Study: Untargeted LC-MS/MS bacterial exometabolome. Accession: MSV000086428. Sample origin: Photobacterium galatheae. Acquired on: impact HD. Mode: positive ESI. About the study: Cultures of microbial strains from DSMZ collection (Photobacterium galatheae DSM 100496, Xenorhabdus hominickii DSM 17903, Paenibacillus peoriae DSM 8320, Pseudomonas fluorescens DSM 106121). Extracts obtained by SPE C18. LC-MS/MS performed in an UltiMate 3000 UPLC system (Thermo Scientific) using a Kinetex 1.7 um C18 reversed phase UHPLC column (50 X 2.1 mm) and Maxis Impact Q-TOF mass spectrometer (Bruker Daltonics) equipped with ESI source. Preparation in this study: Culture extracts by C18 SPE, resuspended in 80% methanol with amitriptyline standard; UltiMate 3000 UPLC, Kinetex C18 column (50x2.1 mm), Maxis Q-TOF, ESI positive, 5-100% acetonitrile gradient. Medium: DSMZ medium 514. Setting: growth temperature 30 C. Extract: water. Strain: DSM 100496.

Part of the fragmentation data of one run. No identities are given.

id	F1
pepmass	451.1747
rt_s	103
120.0412  1000
121.0465  127
132.0285  471
145.0214  88
166.0531  53
173.0245  141
268.0959  60
284.0709  47
338.0122  62
//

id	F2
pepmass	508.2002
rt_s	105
86.0124  101
120.0412  512
121.0442  75
132.0311  91
145.0245  86
171.0473  65
173.0250  109
177.0715  47
189.0592  1000
190.0600  66
230.0538  69
274.0935  70
275.0856  70
349.1424  96
377.1370  50
//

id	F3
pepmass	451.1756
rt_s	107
120.0412  1000
121.0453  127
132.0271  332
133.0322  75
136.0400  50
145.0246  93
155.0473  60
173.0254  150
175.0531  53
177.0741  58
189.0658  45
235.0827  81
246.0527  46
288.0634  47
292.1131  76
329.0715  53
//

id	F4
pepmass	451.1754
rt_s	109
99.9958  44
120.0410  1000
121.0447  99
127.0496  43
132.0276  350
136.0466  46
145.0242  94
173.0244  229
177.0751  42
200.0393  41
203.0609  42
235.0948  51
281.0953  80
301.1023  47
//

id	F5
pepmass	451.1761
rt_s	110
120.0415  1000
121.0427  75
132.0285  402
145.0267  297
166.0582  108
173.0244  137
189.0568  43
193.0687  50
200.0453  51
235.0793  46
245.0707  41
274.1029  48
275.0937  48
279.1167  72
281.0976  67
288.0701  50
292.1086  46
294.1269  43
//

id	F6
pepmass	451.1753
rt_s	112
86.0145  47
103.0109  63
114.0129  43
120.0403  1000
121.0433  137
132.0279  291
145.0265  124
166.0542  139
173.0261  220
214.9965  50
246.0543  48
288.0613  65
294.1363  42
352.0963  68
//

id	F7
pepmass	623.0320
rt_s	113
289.9253  38
291.9215  35
331.9391  77
351.9475  55
353.9428  46
393.9610  162
395.9573  45
413.9685  114
415.9638  115
455.9822  134
457.9769  52
475.9877  168
477.9832  284
540.0034  791
541.0043  77
558.0134  274
623.0327  1000
//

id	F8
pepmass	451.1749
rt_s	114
86.0142  93
87.0152  63
120.0410  1000
121.0402  58
127.0107  76
132.0279  411
145.0250  176
146.0262  59
173.0254  260
175.0552  48
198.0582  45
246.0556  86
279.1158  79
281.0967  110
288.0658  83
294.1283  40
352.0954  53
//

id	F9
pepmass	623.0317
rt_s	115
289.9272  53
331.9400  89
351.9492  61
393.9603  161
413.9665  110
415.9639  104
455.9803  147
457.9748  52
475.9883  161
477.9837  304
540.0027  816
541.0046  98
558.0146  280
559.0164  37
623.0326  1000
//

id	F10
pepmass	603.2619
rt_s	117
86.0138  190
130.0488  53
143.0481  84
143.0879  53
148.0232  56
171.0453  275
172.0484  76
187.0433  77
189.0602  202
205.0556  154
212.0429  66
243.0900  47
300.1043  83
302.0805  91
318.1144  1000
319.1152  190
342.0721  45
357.1231  56
417.1911  47
440.0892  49
445.2065  56
472.1979  45
543.1126  67
558.0254  62
//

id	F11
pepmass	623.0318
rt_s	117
287.9286  37
289.9232  42
331.9410  80
351.9478  78
393.9606  142
395.9561  37
413.9671  110
415.9637  121
455.9810  143
457.9771  41
475.9879  202
477.9841  326
540.0031  882
541.0063  104
558.0147  284
559.0177  38
623.0328  1000
//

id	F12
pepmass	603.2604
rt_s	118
86.0136  109
143.0454  113
148.0220  47
171.0461  153
173.0248  62
199.0451  53
205.0562  115
286.0856  60
286.1204  54
300.1019  90
302.0865  67
318.1155  1000
319.1187  83
//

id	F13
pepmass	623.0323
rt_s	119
289.9264  57
331.9415  82
351.9485  59
353.9427  40
393.9609  143
413.9670  91
415.9628  107
455.9799  141
457.9756  45
475.9870  154
477.9833  333
478.9833  37
540.0031  815
541.0043  88
558.0146  282
623.0321  1000
//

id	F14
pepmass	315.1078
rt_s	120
98.9309  106
104.9904  346
116.9447  130
134.9611  54
149.0253  1000
150.0276  154
194.9735  79
197.0994  72
292.9720  72
//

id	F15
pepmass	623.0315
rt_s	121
287.9310  47
289.9265  46
331.9397  84
351.9473  72
353.9416  36
393.9599  136
395.9591  35
413.9683  113
415.9626  116
455.9801  135
457.9780  40
475.9869  156
477.9848  315
478.9810  43
540.0028  755
541.0079  77
558.0136  279
623.0316  1000
//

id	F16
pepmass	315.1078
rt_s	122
98.9290  78
104.9907  340
134.9592  66
149.0250  1000
150.0285  158
194.9705  48
274.9587  63
292.9692  93
//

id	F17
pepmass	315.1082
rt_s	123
86.0506  46
98.9309  107
104.9911  541
116.9442  90
134.9587  125
149.0259  1000
150.0293  169
194.9743  143
197.1031  125
201.0969  62
292.9688  110
//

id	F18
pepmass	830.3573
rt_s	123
189.0581  449
242.0885  66
268.0818  56
286.0861  226
302.1566  78
318.1188  77
329.1354  139
357.1301  374
401.1455  60
414.1562  102
414.1866  86
415.1564  104
425.1920  67
426.1562  84
437.1223  57
472.1562  125
474.2167  108
527.2516  155
529.1870  374
530.1904  112
602.2694  57
614.2822  403
615.2754  117
624.2524  73
642.2749  1000
643.2798  271
812.3599  58
830.3594  688
//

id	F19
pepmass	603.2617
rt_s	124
86.0121  62
86.0488  68
143.0450  72
171.0438  196
173.0249  47
189.0577  99
205.0548  129
318.1154  1000
319.1182  182
//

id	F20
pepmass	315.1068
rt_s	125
98.9305  102
104.9908  343
105.9937  52
116.9449  57
134.9570  57
149.0261  1000
150.0262  65
176.9597  42
194.9722  46
//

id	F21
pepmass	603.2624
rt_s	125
86.0137  70
143.0458  92
171.0452  161
173.0257  46
189.0606  79
205.0553  121
258.1221  49
318.1150  1000
319.1173  105
//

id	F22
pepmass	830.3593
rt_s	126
129.0243  64
189.0589  657
229.0599  185
242.0912  138
286.0836  382
302.1575  79
329.1680  56
357.1289  221
358.1292  83
414.1569  61
425.2002  70
472.1646  158
474.2158  98
499.2353  85
511.1716  85
512.1747  61
527.2486  99
529.1842  618
530.1862  134
596.2692  73
614.2781  309
615.2799  84
624.2606  96
625.2612  85
642.2737  1000
643.2788  362
644.2709  79
830.3596  628
//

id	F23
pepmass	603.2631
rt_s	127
86.0131  132
86.0487  53
143.0474  61
171.0449  160
189.0580  49
205.0546  74
300.1051  52
318.1140  1000
319.1173  213
//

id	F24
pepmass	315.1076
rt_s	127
98.9305  200
104.9910  405
116.9471  103
134.9573  43
149.0255  1000
150.0266  130
194.9732  45
274.9572  40
292.9718  78
//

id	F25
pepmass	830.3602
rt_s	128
189.0585  808
190.0610  79
229.0650  83
242.0921  126
286.0838  351
302.1526  121
329.1313  92
329.1672  69
357.1301  337
358.1244  81
401.1624  71
426.1508  85
472.1614  75
473.1592  60
474.2125  124
483.1861  68
499.2466  91
511.1749  79
527.2435  83
529.1837  550
530.1876  171
614.2757  266
615.2798  109
624.2568  81
642.2750  1000
643.2794  352
644.2861  121
830.3594  805
//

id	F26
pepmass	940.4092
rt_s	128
127.0512  60
155.0491  73
242.0874  27
244.1083  215
268.1112  47
320.0985  29
396.1766  69
456.1618  44
493.1947  36
511.2122  72
543.2268  31
545.2129  98
546.2186  61
568.2233  50
571.1956  28
625.2474  30
640.2637  29
679.2743  37
697.1954  29
697.2855  287
698.2870  147
699.2919  27
786.3325  53
852.3638  34
883.3838  65
922.4052  34
923.4261  28
940.4109  1000
//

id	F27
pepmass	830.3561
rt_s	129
171.0464  84
189.0585  667
190.0614  125
229.0576  101
242.0925  75
286.0853  351
287.0867  125
302.1534  138
329.1292  122
357.1278  390
401.1594  78
414.1509  87
425.1925  120
472.1621  147
474.2149  164
499.2504  69
511.1760  71
527.2400  137
529.1855  509
530.1873  185
596.2678  105
614.2818  406
615.2892  145
624.2653  105
642.2703  1000
643.2802  412
644.2816  91
830.3591  771
//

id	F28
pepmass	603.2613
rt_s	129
86.0129  101
86.0502  60
143.0461  50
171.0459  166
189.0579  68
205.0597  91
300.1020  49
318.1145  1000
319.1167  135
320.1230  45
//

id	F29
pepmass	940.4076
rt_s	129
127.0459  66
147.0418  27
155.0486  96
244.1070  168
245.1167  27
250.0987  37
325.1304  26
373.1679  31
396.1793  85
414.1853  26
488.1900  28
507.1755  25
511.2117  96
543.2073  40
545.2145  74
568.2300  73
669.2758  36
679.2679  96
680.2742  33
697.2823  431
698.2891  140
699.2856  40
768.3141  26
786.3287  36
883.3830  39
922.3977  40
923.3957  45
940.4081  1000
//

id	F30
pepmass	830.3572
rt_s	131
86.0120  61
171.0479  74
188.0722  60
189.0590  486
201.0592  65
229.0547  128
286.0878  229
286.1259  51
302.1561  73
329.1316  75
357.1261  281
357.1638  52
386.2020  77
414.1535  50
414.1890  96
472.1664  91
474.2116  82
527.2401  76
529.1876  491
530.1939  143
614.2751  288
615.2798  143
624.2614  160
642.2736  1000
643.2787  367
644.2731  117
812.3406  56
830.3607  674
//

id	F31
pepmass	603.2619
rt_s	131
86.0136  139
86.0492  102
143.0461  99
148.0226  43
171.0446  246
173.0222  47
189.0598  92
205.0553  92
225.0646  43
258.1255  45
286.0890  42
300.1018  72
301.1028  40
318.1150  1000
319.1181  174
320.1119  49
359.1062  52
601.2863  47
//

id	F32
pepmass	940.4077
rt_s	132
127.0478  108
155.0473  96
156.0516  44
171.0453  41
229.1241  38
244.1075  257
245.1109  38
268.1242  40
285.1409  42
396.1762  94
435.1861  36
462.1853  86
484.1727  55
497.2196  57
511.2177  46
543.2007  73
545.2217  64
616.2511  63
625.2409  35
669.2841  44
679.2672  93
680.2646  62
697.2787  338
698.2794  107
786.3353  76
787.3318  41
922.3878  48
940.4069  1000
//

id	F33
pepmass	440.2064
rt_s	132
70.0145  393
127.0470  68
141.0312  42
155.0474  94
169.1028  1000
170.1051  126
171.0447  45
175.0772  58
183.0480  197
197.1039  102
238.0972  93
266.0938  827
267.0984  114
272.1423  65
337.1733  636
338.1720  151
//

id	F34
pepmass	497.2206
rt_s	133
86.0487  161
119.0102  50
120.0399  41
136.0388  1000
137.0421  139
201.0965  467
207.0855  72
219.1106  96
229.0970  102
233.0684  123
251.0811  356
252.0843  61
279.0789  447
280.0839  46
281.0921  49
316.1333  41
337.0926  45
//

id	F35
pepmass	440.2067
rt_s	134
70.0138  399
127.0487  65
132.0271  60
141.0310  60
155.0485  41
169.0312  88
169.1020  1000
170.1056  83
175.0796  52
183.0474  165
189.0585  48
197.1024  71
226.1327  69
238.0947  112
266.0930  925
267.0973  184
272.1398  143
337.1747  551
338.1794  99
//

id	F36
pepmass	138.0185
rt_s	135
64.9851  113
92.0036  1000
93.0065  51
120.0048  671
121.0096  42
//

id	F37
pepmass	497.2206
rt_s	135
70.0164  89
86.0486  115
91.0076  67
110.0301  64
127.0466  76
136.0387  1000
137.0436  112
155.0459  117
183.0822  66
187.0783  74
189.0551  66
201.0625  66
201.0962  415
202.1014  101
206.0564  55
215.1132  54
219.1078  140
227.0433  51
229.0934  124
233.0703  175
251.0829  383
279.0803  273
280.0878  105
314.0623  59
319.0666  56
337.0918  108
342.0684  53
381.1240  52
//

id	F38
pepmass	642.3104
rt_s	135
70.0136  124
115.0454  141
127.0468  247
155.0481  553
169.1013  1000
170.1076  136
197.1008  245
217.0943  985
218.0959  153
224.0768  145
252.0789  284
254.1273  196
256.1071  328
270.0894  692
272.1451  118
274.1199  633
323.1580  165
341.1683  728
369.1655  548
380.1817  135
398.1943  493
399.1982  138
426.1913  640
427.1937  152
470.2549  490
471.2608  146
527.2783  139
642.3121  555
//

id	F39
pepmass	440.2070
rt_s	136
70.0137  374
71.0172  55
132.0296  48
141.0295  98
155.0483  84
169.0323  120
169.1023  1000
170.1056  100
171.0456  61
183.0481  117
189.0604  62
197.1007  109
238.0972  144
266.0942  726
267.0946  144
272.1408  93
337.1725  416
338.1768  77
//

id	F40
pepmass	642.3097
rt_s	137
70.0131  201
127.0492  112
155.0469  652
169.1031  802
170.1057  128
197.1013  112
199.0835  107
217.0928  1000
218.0992  117
224.0804  203
242.0910  128
252.0785  202
254.1262  157
256.1099  302
270.0905  691
274.1198  750
323.1558  189
341.1689  569
369.1671  372
370.1693  169
380.1828  168
398.1949  572
399.1953  179
426.1899  598
427.1892  119
470.2536  376
639.2184  125
642.3069  469
//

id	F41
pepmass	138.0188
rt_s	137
64.9856  235
92.0037  1000
93.0067  76
98.9305  56
120.0041  603
121.0090  48
//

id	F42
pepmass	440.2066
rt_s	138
70.0138  390
86.0115  130
86.0505  70
113.0319  43
120.0407  65
127.0466  98
136.0393  47
141.0319  65
148.0323  55
150.0190  47
155.0484  75
156.0388  53
169.0304  106
169.1027  1000
170.1081  168
171.0464  106
183.0452  165
189.0565  66
197.1010  176
226.1298  50
229.0927  66
238.0949  193
266.0947  477
267.0991  146
272.1382  154
310.0707  56
337.1697  334
338.1805  61
//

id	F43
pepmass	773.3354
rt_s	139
132.0278  126
155.0485  130
169.1029  237
217.0936  295
254.1270  105
274.1209  287
286.0840  177
318.1143  114
353.1328  234
357.1303  183
381.1337  101
452.2080  545
453.2091  166
470.2242  282
470.2530  352
480.2029  258
498.2162  316
499.2183  188
527.2520  125
529.1820  190
537.2261  138
555.2415  260
556.2393  120
614.2808  154
642.2713  367
643.2789  145
771.3559  1000
773.3389  446
//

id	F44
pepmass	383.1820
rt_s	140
70.0140  404
83.9978  79
113.0307  83
127.0489  122
141.0309  135
155.0486  126
169.0299  190
169.1029  369
183.0470  134
215.1136  1000
216.1175  68
238.0964  78
266.0934  393
267.1021  50
337.1730  155
//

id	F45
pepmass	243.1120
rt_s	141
69.0193  65
83.9968  888
86.0487  1000
87.0528  102
91.0097  58
98.9310  536
110.0280  58
116.9455  381
118.9782  91
129.0277  270
130.0322  72
132.0647  216
134.9594  190
136.9927  137
141.0673  69
152.0751  107
152.9738  238
169.1009  106
197.1023  286
200.9503  63
//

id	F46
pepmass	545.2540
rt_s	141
86.0133  176
86.0496  83
129.0648  41
143.0453  122
147.0418  54
155.0465  45
171.0448  264
173.0264  57
187.0798  47
189.0591  71
260.1041  1000
261.1070  122
//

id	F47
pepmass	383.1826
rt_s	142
70.0135  656
83.9968  93
113.0303  50
127.0479  147
141.0299  295
155.0481  104
169.0298  203
169.1024  575
170.1052  55
183.0469  115
215.1142  1000
216.1169  168
238.0966  70
266.0946  295
267.0972  47
272.1424  61
317.0865  41
337.1731  104
//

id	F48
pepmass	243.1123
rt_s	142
83.9963  1000
86.0492  745
98.9305  201
110.0288  60
116.9459  303
129.0290  199
132.0651  154
134.9599  166
152.9720  105
179.0115  41
197.1015  189
198.1019  42
//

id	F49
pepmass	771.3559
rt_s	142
155.0482  181
169.1026  285
189.0577  131
217.0932  231
254.1298  82
274.1204  236
302.0812  164
335.1265  95
341.1688  131
353.1367  93
369.1649  155
383.1834  84
452.2056  457
453.2079  172
470.2209  362
470.2519  352
471.2231  121
471.2559  83
480.2039  345
481.2074  91
498.2156  356
499.2203  126
527.2768  142
537.2260  141
555.2379  281
556.2445  98
642.2767  150
771.3568  1000
//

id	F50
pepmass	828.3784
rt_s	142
155.0487  78
169.1022  140
189.0595  112
217.0922  113
254.1279  109
274.1204  258
341.1701  135
359.1087  92
369.1650  103
383.1801  103
426.1920  140
452.2086  67
470.2543  331
471.2587  93
509.2246  89
527.2447  217
537.2260  154
555.2390  466
556.2395  138
584.2701  115
594.2515  95
612.2620  302
613.2635  132
614.2747  97
642.2795  143
642.3052  159
810.3711  79
828.3773  1000
//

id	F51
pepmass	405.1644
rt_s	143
132.0655  43
252.0959  69
305.0993  54
306.0897  1000
307.0919  126
405.1661  643
//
